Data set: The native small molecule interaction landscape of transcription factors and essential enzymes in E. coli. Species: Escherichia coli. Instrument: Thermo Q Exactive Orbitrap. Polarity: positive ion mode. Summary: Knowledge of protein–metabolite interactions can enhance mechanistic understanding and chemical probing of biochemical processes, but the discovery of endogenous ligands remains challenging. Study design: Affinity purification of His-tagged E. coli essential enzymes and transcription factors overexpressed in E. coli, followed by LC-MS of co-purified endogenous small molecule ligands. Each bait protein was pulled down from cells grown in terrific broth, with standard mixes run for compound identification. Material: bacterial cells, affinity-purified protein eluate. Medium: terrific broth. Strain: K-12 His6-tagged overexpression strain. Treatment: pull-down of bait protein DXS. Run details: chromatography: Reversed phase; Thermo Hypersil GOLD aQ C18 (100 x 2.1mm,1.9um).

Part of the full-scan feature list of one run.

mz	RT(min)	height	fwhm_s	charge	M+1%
127.073	1.10	3.5e5	10	-	-
682.797	1.10	3.5e5	9	-	-
598.815	1.10	3.2e5	8	-	-
726.759	1.10	3.0e5	6	-	-
700.833	1.10	2.9e5	8	-	-
868.797	1.10	2.7e5	6	-	-
510.887	1.10	2.6e5	8	-	-
202.933	1.10	2.6e5	5	-	-
888.742	1.10	2.5e5	12	-	-
1440.516	1.10	2.5e5	6	-	-
184.057	1.10	2.5e5	8	-	-
806.797	1.10	2.2e5	9	-	-
594.869	1.10	2.1e5	10	-	-
837.888	1.10	1.9e5	10	-	-
462.902	1.10	1.8e5	10	-	-
319.190	1.10	1.7e5	10	-	-
939.906	1.10	1.7e5	14	-	-
1023.888	1.10	1.4e5	19	-	-
128.953	1.12	2.3e8	22	1	1
274.909	1.12	1.1e8	15	1	2
234.917	1.12	1.0e8	17	1	2
340.881	1.12	5.7e7	15	1	4
380.873	1.12	3.9e7	14	1	4
446.845	1.12	2.9e7	13	1	4
318.899	1.12	1.9e7	16	-	-
486.838	1.12	1.7e7	13	1	5
552.809	1.12	1.6e7	10	1	6
402.881	1.12	1.6e7	15	1	6
424.863	1.12	1.5e7	15	1	6
486.864	1.12	9.7e6	15	1	7
570.846	1.12	9.2e6	13	1	8
296.917	1.12	8.2e6	20	1	4
314.902	1.12	8.0e6	15	1	3
508.846	1.12	7.6e6	13	1	6
530.827	1.12	6.7e6	12	1	9
592.827	1.12	6.7e6	12	1	8
636.791	1.12	6.5e6	10	1	8
658.772	1.12	6.4e6	9	1	9
592.801	1.12	6.2e6	12	1	9
614.809	1.12	6.0e6	10	1	9
654.828	1.12	6.0e6	12	1	11
632.846	1.12	5.9e6	14	1	9
548.864	1.12	5.7e6	15	1	8
676.810	1.12	5.7e6	10	1	9
252.927	1.12	5.5e6	16	1	4
716.828	1.12	5.3e6	12	1	11
698.792	1.12	5.1e6	9	1	10
302.904	1.12	4.7e6	12	1	5
720.773	1.12	4.0e6	9	1	8
358.891	1.12	3.5e6	13	-	-
354.894	1.12	3.4e6	15	-	-
782.773	1.12	3.3e6	9	1	13
804.757	1.12	3.3e6	9	1	8
884.792	1.12	3.1e6	12	1	17
342.897	1.12	3.0e6	10	-	-
906.774	1.12	3.0e6	10	1	9
968.774	1.12	2.9e6	10	1	13
822.792	1.12	2.9e6	10	1	11
1052.756	1.12	2.8e6	10	1	14
1136.739	1.12	2.8e6	10	1	14
954.683	1.12	2.7e6	9	1	14
826.737	1.12	2.5e6	9	1	11
698.765	1.12	2.5e6	9	1	9
990.756	1.12	2.4e6	10	1	14
448.862	1.12	2.4e6	10	-	-
236.933	1.12	2.3e6	13	-	-
1158.720	1.12	2.2e6	9	1	18
742.755	1.12	2.1e6	9	1	9
1074.739	1.12	2.0e6	10	1	22
1242.703	1.12	1.9e6	8	-	-
1220.721	1.12	1.8e6	10	-	-
928.756	1.12	1.7e6	9	1	17
760.792	1.12	1.7e6	12	-	-
1326.685	1.12	1.6e6	8	1	21
932.701	1.12	1.6e6	10	-	-
514.832	1.12	1.5e6	10	-	-
950.738	1.12	1.5e6	9	-	-
870.698	1.12	1.5e6	8	-	-
976.663	1.12	1.5e6	9	-	-
1096.721	1.12	1.4e6	8	1	18
1012.738	1.12	1.4e6	9	-	-
1180.703	1.12	1.4e6	9	-	-
134.117	1.12	1.2e6	5	-	-
554.824	1.12	1.2e6	9	-	-
866.723	1.12	1.2e6	9	-	-
1056.702	1.12	1.2e6	7	-	-
910.722	1.12	1.1e6	8	-	-
1304.704	1.12	1.1e6	9	1	21
844.773	1.12	1.0e6	10	-	-
1034.720	1.12	1.0e6	9	1	18
398.884	1.12	9.8e5	9	-	-
1140.684	1.12	9.7e5	7	-	-
620.796	1.12	9.4e5	9	-	-
1082.627	1.12	8.4e5	8	-	-
994.701	1.12	8.0e5	7	-	-
1286.666	1.12	8.0e5	7	-	-
526.830	1.12	7.9e5	12	-	-
1078.683	1.12	7.2e5	8	-	-
1144.630	1.12	7.1e5	7	-	-
1228.587	1.12	6.9e5	8	-	-
862.810	1.12	6.7e5	13	-	-
1202.683	1.12	6.5e5	8	-	-
848.717	1.12	6.4e5	9	-	-
492.851	1.12	6.4e5	9	-	-
1060.647	1.12	6.2e5	7	-	-
462.876	1.12	6.1e5	10	-	-
1432.648	1.12	6.0e5	9	-	-
1246.649	1.12	5.8e5	8	-	-
1388.684	1.12	5.8e5	8	-	-
972.719	1.12	5.7e5	8	-	-
1370.649	1.12	5.6e5	8	-	-
1038.664	1.12	5.4e5	8	-	-
1294.557	1.12	5.3e5	8	-	-
532.869	1.12	5.1e5	9	-	-
1454.628	1.12	5.0e5	9	-	-
1308.648	1.12	4.9e5	8	-	-
576.833	1.12	4.8e5	10	-	-
888.709	1.12	4.6e5	7	-	-
382.889	1.12	4.2e5	9	-	-
1162.664	1.12	3.9e5	9	-	-
1472.665	1.12	3.7e5	8	-	-
320.903	1.12	3.7e5	14	-	-
889.745	1.12	3.5e5	8	-	-
1330.627	1.12	3.5e5	9	-	-
1352.610	1.12	3.3e5	8	-	-
722.815	1.12	3.3e5	12	-	-
1312.592	1.12	3.2e5	8	-	-
1250.590	1.12	3.0e5	9	-	-
744.797	1.12	2.9e5	7	-	-
844.721	1.12	2.8e5	8	-	-
1334.555	1.12	2.7e5	8	-	-
784.815	1.12	2.6e5	13	-	-
1166.611	1.12	2.2e5	8	-	-
229.140	1.12	2.0e5	9	-	-
168.945	1.14	4.0e7	21	-	-
150.127	1.14	1.5e6	16	-	-
1400.519	1.14	3.9e5	9	-	-
603.978	1.14	3.7e5	20	-	-
1476.608	1.14	3.0e5	8	-	-
793.924	1.14	3.0e5	15	-	-
771.942	1.14	3.0e5	15	-	-
1268.631	1.14	2.0e5	7	-	-
353.035	1.14	1.6e5	15	-	-
124.109	1.16	4.9e6	37	1	8
186.109	1.16	3.6e6	28	1	10
116.143	1.16	1.6e6	12	1	13
370.043	1.16	9.7e5	34	-	-
118.088	1.16	4.1e5	18	-	-
128.914	1.16	3.5e5	15	-	-
665.979	1.16	3.4e5	23	-	-
811.961	1.16	1.9e5	9	-	-
433.020	1.16	1.6e5	14	-	-
209.941	1.16	1.5e5	8	-	-
779.831	1.16	1.4e5	9	-	-
414.032	1.18	6.7e5	35	-	-
158.153	1.18	2.3e5	9	-	-
1169.870	1.18	1.6e5	15	-	-
393.028	1.18	1.6e5	16	-	-
498.014	1.20	5.5e5	32	-	-
833.942	1.20	3.0e5	17	-	-
1085.888	1.20	1.8e5	10	-	-
105.138	1.20	1.5e5	18	-	-
162.127	1.20	1.4e5	13	-	-
330.050	1.20	1.4e5	24	-	-
476.007	1.22	7.9e5	26	-	-
669.924	1.22	4.6e5	17	-	-
749.960	1.22	3.8e5	20	-	-
199.216	1.22	3.0e5	26	-	-
709.943	1.22	2.7e5	25	-	-
142.948	1.22	2.5e5	42	-	-
917.925	1.22	2.3e5	16	-	-
178.158	1.22	2.1e5	13	-	-
204.922	1.22	1.2e5	15	-	-
239.321	1.22	1.2e5	8	-	-
396.816	1.22	1.2e5	14	-	-
183.185	1.24	3.9e5	25	-	-
287.064	1.24	3.4e5	34	-	-
304.026	1.24	1.3e5	15	-	-
542.981	1.26	1.4e5	8	-	-
118.089	1.30	2.5e5	7	-	-
128.914	1.30	1.9e5	13	-	-
727.979	1.30	1.4e5	12	-	-
211.193	1.36	1.8e5	8	-	-
239.088	1.36	1.6e5	15	-	-
290.852	1.38	2.3e5	29	-	-
170.177	1.38	1.5e5	15	-	-
247.071	1.38	1.5e5	22	-	-
330.845	1.42	1.9e5	19	-	-
1391.283	1.42	1.1e5	32	-	-
184.888	1.43	3.4e5	39	-	-
235.140	1.43	1.2e5	11	-	-
224.881	1.45	2.1e5	45	-	-
180.096	1.50	2.8e6	52	-	-
301.224	1.50	2.1e5	162	-	-
469.147	1.52	1.3e5	19	-	-
257.219	1.54	6.3e5	22	1	15
297.211	1.54	2.4e5	18	-	-
403.176	1.54	1.9e5	16	-	-
235.143	1.62	1.3e5	11	-	-
265.133	1.62	1.2e5	31	-	-
203.243	1.62	1.1e5	26	-	-
130.957	1.64	2.8e5	16	-	-
118.089	1.64	2.2e5	36	-	-
162.906	1.66	1.2e5	40	-	-
118.157	1.72	2.0e5	25	-	-
265.365	1.72	1.2e5	28	-	-
356.855	1.87	4.0e5	26	-	-
418.855	1.87	1.2e5	23	-	-
290.883	1.89	8.3e5	22	-	-
396.847	1.89	2.6e5	27	-	-
312.891	1.89	1.4e5	22	-	-
462.819	1.89	1.4e5	27	-	-
250.891	1.91	1.1e6	24	-	-
334.873	1.91	2.2e5	18	-	-
224.912	1.93	1.1e5	24	-	-
184.919	1.95	7.6e5	26	-	-
144.927	1.98	4.2e6	24	-	-
302.034	1.98	2.0e5	28	-	-
266.865	1.98	2.0e5	23	-	-
146.925	2.00	3.3e5	23	-	-
200.893	2.00	1.3e5	18	-	-
160.901	2.02	5.8e5	20	-	-
306.857	2.04	1.7e5	20	-	-
202.083	2.04	1.5e5	32	-	-
196.070	2.08	1.8e5	33	-	-
156.078	2.12	2.9e5	72	-	-
265.364	2.25	1.4e5	30	-	-
164.127	2.27	2.0e5	80	-	-
265.248	2.30	1.5e8	403	1	15
155.154	2.32	2.6e6	33	1	9
492.403	2.32	1.9e5	71	-	-
265.134	2.47	1.4e5	107	-	-
164.127	2.55	1.8e5	8	-	-
156.990	2.55	1.3e5	56	-	-
218.082	2.57	2.5e5	67	-	-
302.100	2.60	3.0e5	78	-	-
709.150	2.60	1.2e5	218	-	-
321.168	2.62	3.0e5	68	1	14
177.055	2.64	2.2e5	58	-	-
157.988	2.66	1.2e5	113	-	-
304.096	2.77	1.4e5	72	-	-
362.194	2.79	1.6e5	64	-	-
118.158	2.83	1.4e5	18	-	-
267.254	3.02	1.6e6	402	-	-
118.156	3.07	1.9e5	51	-	-
203.247	3.11	3.8e5	201	-	-
118.156	3.30	1.8e5	18	-	-
118.088	3.32	1.9e5	17	-	-
265.365	3.34	1.3e5	26	-	-
118.087	3.39	1.1e5	14	-	-
150.127	3.43	2.7e5	101	-	-
203.243	3.56	1.3e5	9	-	-
199.216	3.62	3.6e5	47	1	18
268.256	3.64	1.9e5	331	-	-
155.154	3.73	2.2e5	54	-	-
118.089	3.83	1.9e5	20	-	-
170.177	3.83	1.3e5	45	-	-
118.087	3.98	1.6e5	8	-	-
265.131	4.05	1.5e5	28	-	-
118.157	4.11	2.3e5	56	-	-
265.362	4.11	1.5e5	115	-	-
118.088	4.22	2.0e5	17	-	-
116.143	4.28	2.1e5	32	-	-
128.953	4.30	1.3e6	46	-	-
403.176	4.32	2.9e5	104	-	-
469.147	4.32	1.8e5	104	-	-
235.333	4.35	1.1e5	45	-	-
178.158	4.37	1.9e5	22	-	-
265.133	4.49	1.4e5	37	-	-
164.143	4.71	1.3e5	41	-	-
265.360	4.71	1.2e5	22	-	-
369.313	4.73	1.8e5	8	-	-
118.156	4.92	1.7e5	9	-	-
118.156	5.13	1.8e5	11	-	-
118.156	5.15	2.6e5	36	-	-
118.088	5.24	2.4e5	17	-	-
203.242	5.26	1.2e5	9	-	-
164.127	5.30	2.2e5	261	-	-
235.336	5.39	1.3e5	14	-	-
118.158	5.43	2.2e5	18	-	-
279.263	5.43	1.6e5	15	-	-
116.143	5.45	5.8e6	11	1	8
383.329	5.54	1.2e5	6	-	-
128.953	5.58	9.6e5	20	-	-
403.176	5.62	3.0e5	46	-	-
146.153	5.62	1.2e5	13	-	-
124.109	5.66	3.6e5	50	-	-
363.183	5.66	3.1e5	53	-	-
265.365	5.66	1.4e5	66	-	-
286.060	5.68	2.9e5	39	-	-
246.068	5.68	2.5e5	48	-	-
297.211	5.71	7.6e5	135	-	-
186.109	5.71	2.4e5	42	-	-
234.917	5.71	1.3e5	28	-	-
128.953	5.75	1.0e6	25	-	-
178.158	5.75	3.1e5	27	-	-
203.242	5.77	1.1e5	8	-	-
180.096	5.79	6.1e5	50	-	-
469.147	5.79	1.8e5	39	1	22
235.139	5.81	1.3e5	29	-	-
298.215	5.83	1.1e5	27	-	-
265.136	5.85	1.1e5	24	-	-
118.158	5.96	2.6e5	27	-	-
235.336	5.96	1.3e5	19	-	-
118.088	6.07	3.6e5	24	-	-
118.156	6.17	3.9e5	58	-	-
235.333	6.17	2.0e5	20	-	-
386.373	6.17	1.4e5	8	-	-
397.345	6.26	1.6e5	5	-	-
265.134	6.44	1.5e5	25	-	-
367.148	6.53	4.7e5	70	1	23
265.362	6.53	1.4e5	15	-	-
425.376	6.55	1.8e5	8	-	-
118.088	6.57	4.7e5	29	-	-
235.331	6.57	1.8e5	11	-	-
218.189	6.57	1.5e5	10	-	-
483.381	6.57	1.1e5	22	-	-
203.243	6.61	1.7e5	9	-	-
322.185	6.70	3.6e5	86	-	-
363.147	6.70	2.3e5	56	-	-
365.147	6.72	3.5e5	71	-	-
258.216	6.74	1.3e5	64	-	-
877.775	6.74	1.2e5	149	-	-
425.376	6.76	2.4e6	6	1	27
441.371	6.76	5.8e5	5	-	-
651.388	6.78	2.5e5	6	-	-
534.354	6.78	2.2e5	7	-	-
550.268	6.78	2.2e5	5	-	-
265.133	6.82	1.4e5	6	-	-
366.149	6.84	2.7e5	47	-	-
578.380	6.86	4.0e5	7	1	33
369.150	6.86	2.0e5	68	-	-
1067.353	6.86	1.5e5	406	-	-
116.143	6.88	2.7e6	47	1	10
594.374	6.88	1.2e5	7	-	-
265.362	6.90	1.3e5	10	-	-
192.174	6.90	1.1e5	36	-	-
321.183	6.92	2.1e6	96	-	-
364.148	6.92	3.5e5	64	-	-
203.243	6.92	1.6e5	7	-	-
403.109	6.92	1.4e5	55	-	-
118.156	6.94	4.7e5	12	-	-
622.406	6.94	3.7e5	6	-	-
293.243	6.94	1.1e5	20	-	-
666.432	7.01	3.6e5	6	-	-
710.458	7.05	1.6e5	6	-	-
361.149	7.11	2.9e5	68	-	-
343.295	7.15	1.2e6	7	1	20
460.410	7.15	6.6e5	7	1	31
444.415	7.15	4.7e5	6	1	23
353.207	7.15	1.8e5	105	-	-
238.246	7.15	1.5e5	7	-	-
365.276	7.15	1.3e5	8	-	-
258.223	7.17	7.6e5	42	-	-
513.407	7.19	1.8e5	10	-	-
265.134	7.19	1.4e5	18	-	-
141.102	7.19	1.3e5	57	-	-
555.379	7.21	2.1e5	7	-	-
652.416	7.21	1.3e5	7	-	-
265.363	7.23	1.3e5	35	-	-
501.407	7.25	1.0e7	7	1	30
517.402	7.25	2.5e6	7	1	35
533.397	7.25	8.9e5	7	1	43
523.374	7.25	6.8e5	7	1	27
390.264	7.25	6.4e5	6	-	-
574.264	7.25	4.8e5	4	-	-
468.331	7.25	1.9e5	51	-	-
469.403	7.27	2.4e8	5	1	28
485.397	7.27	5.7e7	5	1	28
501.392	7.27	1.8e7	5	1	27
118.158	7.27	5.5e5	8	-	-
507.379	7.27	4.0e5	5	-	-
441.370	7.27	3.6e5	5	-	-
789.528	7.27	3.0e5	6	-	-
406.259	7.27	2.4e5	6	-	-
475.613	7.27	1.8e5	5	-	-
696.443	7.27	1.3e5	6	-	-
409.161	7.31	1.7e6	6	-	-
526.276	7.31	1.2e6	6	1	24
504.294	7.31	3.4e5	5	-	-
460.268	7.31	2.4e5	5	-	-
666.432	7.31	1.2e5	9	-	-
488.299	7.33	2.6e6	6	1	30
479.423	7.33	1.8e5	6	-	-
710.459	7.33	1.6e5	9	-	-
525.428	7.35	1.5e6	5	-	-
118.155	7.35	4.1e5	22	-	-
527.423	7.35	2.6e5	8	-	-
600.445	7.35	2.3e5	5	-	-
842.536	7.35	1.5e5	9	-	-
515.423	7.37	2.4e7	7	1	33
531.418	7.37	5.5e6	7	1	36
547.413	7.37	3.0e6	7	1	26
569.394	7.37	3.3e5	8	1	54
798.510	7.37	1.8e5	7	-	-
425.376	7.37	1.7e5	19	-	-
754.484	7.37	1.7e5	7	-	-
644.472	7.39	3.0e5	5	-	-
235.337	7.39	2.2e5	14	-	-
265.132	7.39	1.2e5	36	-	-
